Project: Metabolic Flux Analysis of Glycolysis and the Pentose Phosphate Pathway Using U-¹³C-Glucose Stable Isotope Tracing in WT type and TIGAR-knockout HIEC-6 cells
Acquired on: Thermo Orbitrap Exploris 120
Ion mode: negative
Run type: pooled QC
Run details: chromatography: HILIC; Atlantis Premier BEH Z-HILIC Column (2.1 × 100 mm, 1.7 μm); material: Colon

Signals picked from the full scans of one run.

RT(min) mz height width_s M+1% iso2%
4.77 214.0486 1.3e5 2 - -
4.77 238.9127 1.2e5 6 - -
4.78 558.2150 6.2e5 3 25 -
4.78 239.0596 1.8e5 59 - -
4.78 564.1395 1.3e5 3 - -
4.79 404.1046 1.7e5 2 - -
4.79 284.9195 1.6e5 2 - -
4.79 377.0853 1.5e5 3 - -
4.79 114.9340 5.2e5 3 - -
4.79 143.9156 1.5e5 20 - -
4.79 266.9089 1.2e5 3 - -
4.81 223.0200 7.0e5 15 - -
4.81 469.0292 4.0e5 16 18 -
4.81 656.9965 2.3e5 14 23 -
4.81 633.0353 2.2e5 15 23 -
4.83 304.9790 3.3e5 32 - -
4.83 118.9269 3.2e5 5 - -
4.83 410.9872 3.1e5 15 - -
4.83 242.1145 1.5e5 2 - -
4.83 338.0641 1.4e5 3 - -
4.83 645.9896 1.2e5 15 - -
4.84 335.0895 8.4e5 3 11 4
4.84 209.0601 7.1e5 3 5 -
4.84 145.0268 2.6e5 2 - -
4.84 160.0376 2.4e5 2 - -
4.84 161.0217 1.9e5 2 - -
4.84 172.9579 1.9e5 28 - -
4.84 133.0268 1.8e5 2 - -
4.84 275.0684 1.6e5 3 - -
4.84 311.0450 1.6e5 3 - -
4.84 146.0346 1.4e5 2 - -
4.84 121.0156 1.4e5 2 - -
4.84 80.0016 1.4e5 2 - -
4.84 144.0316 1.2e5 2 - -
4.84 119.0237 1.2e5 2 - -
4.85 146.9659 3.4e5 15 - -
4.85 551.0323 3.4e5 15 - -
4.85 574.9934 2.5e5 14 18 -
4.86 236.9528 1.1e6 16 - -
4.86 85.0043 2.7e5 65 - -
